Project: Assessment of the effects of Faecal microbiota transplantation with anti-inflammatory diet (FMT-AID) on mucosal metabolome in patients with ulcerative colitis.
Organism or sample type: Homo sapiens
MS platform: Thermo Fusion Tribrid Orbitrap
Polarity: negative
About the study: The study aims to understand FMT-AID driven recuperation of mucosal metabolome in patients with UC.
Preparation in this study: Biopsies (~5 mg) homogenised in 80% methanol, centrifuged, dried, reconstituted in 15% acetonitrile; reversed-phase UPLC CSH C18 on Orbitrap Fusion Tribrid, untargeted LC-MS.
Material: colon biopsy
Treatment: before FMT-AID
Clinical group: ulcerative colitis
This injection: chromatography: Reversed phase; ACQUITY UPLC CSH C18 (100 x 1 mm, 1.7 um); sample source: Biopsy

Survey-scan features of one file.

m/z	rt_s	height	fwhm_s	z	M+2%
387.1937	587	1.5e4	11	-	-
375.2183	587	1.4e4	7	-	-
271.2280	587	9.5e3	7	-	-
201.1132	587	9.3e3	21	-	-
249.1497	589	9.0e4	7	-	-
213.1496	589	5.8e4	9	-	-
535.2661	589	5.4e4	7	-	-
351.1812	589	1.5e4	16	-	-
508.3282	591	6.0e4	7	-	-
397.1508	591	5.8e4	18	-	-
464.3017	591	5.0e4	7	-	-
359.2230	591	3.5e4	16	-	-
91.0133	591	2.4e4	30	-	-
249.1134	591	2.3e4	11	-	-
241.1447	593	5.8e4	11	-	-
450.2991	593	4.3e4	27	1	-
222.0772	593	3.6e4	7	-	-
311.1858	593	2.9e4	7	-	-
432.1613	593	2.2e4	21	-	-
395.2206	593	1.9e4	23	-	-
283.2433	593	1.7e4	21	-	-
568.2663	593	1.3e4	23	-	-
363.2105	593	1.1e4	20	-	-
257.1760	595	5.4e4	9	-	-
451.1635	595	2.9e4	21	-	-
374.3274	595	2.5e4	7	-	-
394.9632	595	2.2e4	41	-	-
399.1762	595	2.2e4	41	-	-
397.0945	595	1.5e4	37	-	-
183.1390	595	1.4e4	12	-	-
502.2844	595	1.1e4	20	-	-
269.1761	595	1.1e4	11	-	-
448.1566	595	9.0e3	14	-	-
201.1496	596	5.3e4	9	-	-
371.2207	596	4.9e4	20	1	-
388.3439	596	4.8e4	7	-	-
433.1908	596	4.3e4	21	-	-
459.2730	596	4.1e4	5	-	-
313.0787	596	2.8e4	7	-	-
580.2353	596	2.6e4	20	-	-
480.3300	596	2.3e4	18	-	-
238.0722	596	1.8e4	11	-	-
303.2435	596	1.5e4	18	-	-
453.1591	596	1.3e4	20	-	-
325.1957	596	1.2e4	30	-	-
449.1632	596	1.1e4	18	-	-
130.9288	596	1.1e4	12	-	-
88.0402	596	1.0e4	59	-	-
439.2083	596	1.0e4	9	-	-
100.9350	596	9.5e3	34	-	-
245.0490	596	8.5e3	59	-	-
403.1580	598	7.0e4	21	1	-
287.2230	598	4.1e4	9	-	-
490.1665	598	3.4e4	20	1	-
334.0910	598	3.1e4	7	-	-
343.2125	598	2.9e4	11	-	-
376.9849	598	1.9e4	9	-	-
349.2383	598	1.8e4	20	-	-
690.3964	598	1.5e4	16	-	-
401.0626	598	1.4e4	52	-	-
265.1810	598	1.0e4	16	-	-
339.2096	600	1.7e4	11	-	-
300.2544	600	1.4e4	7	-	-
616.2847	600	1.3e4	21	-	-
422.1318	600	1.3e4	16	-	-
194.0458	600	8.4e3	11	-	-
215.1653	602	1.3e5	7	-	-
309.2073	602	4.5e4	11	-	-
332.7602	602	4.1e4	7	-	-
255.2331	602	1.8e4	11	-	-
520.3281	602	1.5e4	9	-	-
480.4250	602	1.2e4	12	-	-
181.0142	602	1.2e4	37	-	-
435.2751	603	7.7e4	7	-	-
488.3147	603	4.3e4	20	1	-
383.1764	603	2.7e4	12	-	-
380.2815	603	2.3e4	7	-	-
528.1777	603	1.6e4	11	-	-
325.2384	603	1.4e4	28	-	-
495.3330	603	1.3e4	36	-	-
100.9353	603	8.1e3	23	-	-
540.2967	605	8.0e4	18	1	-
275.1654	605	7.0e4	7	-	-
453.3335	605	6.6e4	7	-	-
239.1654	605	6.2e4	12	-	-
253.0831	605	5.2e4	9	-	-
264.0879	605	2.9e4	7	-	-
397.1555	605	1.7e4	16	-	-
666.3962	605	1.1e4	9	-	-
168.0301	605	9.4e3	37	-	-
215.1289	605	9.3e3	11	-	-
397.1005	605	8.7e3	14	-	-
438.2716	605	8.5e3	11	-	-
112.9990	605	8.3e3	25	-	-
243.1967	607	7.4e4	9	-	-
379.1570	607	6.0e4	39	1	-
271.1916	607	5.5e4	7	-	-
367.1918	607	4.3e4	7	-	-
347.1996	607	3.0e4	9	-	-
365.2701	607	2.0e4	7	-	-
397.0897	607	1.7e4	57	-	-
342.2476	607	9.1e3	27	-	-
483.3327	609	1.2e5	9	1	-
391.2856	609	1.1e5	9	1	-
279.2331	609	1.0e5	18	1	-
277.1447	609	8.6e4	11	1	-
247.1705	609	6.5e4	7	-	-
448.3069	609	5.5e4	11	-	-
396.9771	609	4.8e4	16	-	-
239.0676	609	2.6e4	9	-	-
283.1916	609	1.8e4	21	-	-
68.9955	609	9.6e3	21	-	-
112.9877	609	8.0e3	14	-	-
443.2571	611	7.8e4	7	-	-
645.3396	611	3.3e4	9	-	-
255.1968	611	1.5e4	16	-	-
221.1547	612	8.8e4	5	-	-
402.3587	612	6.6e4	7	-	-
389.2373	612	4.4e4	16	-	-
257.2124	612	2.7e4	11	-	-
466.1666	612	2.3e4	16	-	-
427.1638	612	2.0e4	14	-	-
470.3489	612	1.9e4	9	-	-
302.6336	612	1.9e4	85	-	-
377.2102	612	1.7e4	11	-	-
156.0665	612	8.6e3	12	-	-
114.9897	612	8.0e3	14	-	-
112.0232	612	8.0e3	12	-	-
281.2123	614	1.1e5	5	-	-
315.1966	614	6.2e4	9	1	-
441.2494	614	5.6e4	14	1	-
467.3491	614	5.4e4	7	-	-
313.1758	614	4.3e4	126	-	-
91.0128	614	3.6e4	11	-	-
371.1995	614	2.7e4	9	-	-
207.1027	614	1.5e4	41	-	-
295.1375	614	1.2e4	37	-	-
130.9287	614	1.1e4	21	-	-
333.1356	614	1.1e4	67	-	-
127.0148	614	1.1e4	64	-	-
109.0293	614	9.5e3	46	-	-
291.1644	614	8.9e3	12	-	-
597.3050	616	4.5e4	52	1	-
393.1719	616	3.8e4	69	1	-
377.2731	616	3.6e4	53	-	-
337.2387	616	2.9e4	21	-	-
408.1605	616	2.0e4	14	-	-
311.1581	616	1.8e4	71	-	-
365.1401	616	1.6e4	91	-	-
369.2286	616	1.6e4	11	-	-
299.1602	616	1.5e4	133	-	-
227.1290	616	1.2e4	9	-	-
533.2886	616	1.1e4	21	-	-
471.2422	618	1.1e5	66	1	-
231.9318	618	9.4e4	256	-	-
828.5773	618	8.7e4	43	1	-
496.3045	618	7.8e4	9	1	-
451.3543	618	7.5e4	7	-	-
826.5614	618	7.0e4	34	1	-
526.3173	618	6.6e4	14	-	-
594.3779	618	6.3e4	12	1	-
477.2495	618	5.7e4	11	-	-
305.2123	618	5.4e4	9	-	-
852.5771	618	5.0e4	37	1	-
740.5243	618	3.7e4	43	-	-
328.1622	618	3.7e4	62	2	-
556.3313	618	3.4e4	50	1	-
353.2158	618	2.9e4	48	-	-
776.5453	618	2.0e4	12	-	-
511.3035	618	2.0e4	57	-	-
427.2165	618	1.9e4	78	-	-
496.2681	618	1.8e4	73	-	-
855.5966	618	1.8e4	44	-	-
377.2467	618	1.7e4	124	-	-
356.9795	618	1.3e4	21	-	-
621.3064	618	1.3e4	55	-	-
450.2710	618	1.2e4	25	-	-
544.3773	618	1.2e4	16	-	-
870.5485	618	1.2e4	18	-	-
566.3469	618	1.1e4	41	-	-
499.3101	618	1.1e4	34	-	-
421.2718	618	9.4e3	7	-	-
245.0490	618	9.3e3	53	-	-
271.0726	618	8.8e3	14	-	-
497.3485	619	1.3e5	9	-	-
241.1810	619	1.0e5	7	-	-
309.1746	619	9.1e4	82	-	-
483.2730	619	6.9e4	124	1	-
383.2230	619	6.2e4	7	-	-
285.2073	619	5.5e4	9	-	-
90.9939	619	3.3e4	60	-	-
165.0407	619	2.8e4	7	-	-
129.9362	619	2.5e4	30	-	-
325.1729	619	2.0e4	59	-	-
407.1877	619	1.6e4	69	-	-
325.1751	619	1.6e4	34	-	-
536.3724	619	1.5e4	28	-	-
325.1955	619	1.4e4	21	-	-
714.5084	619	1.4e4	32	-	-
572.2920	619	1.2e4	43	-	-
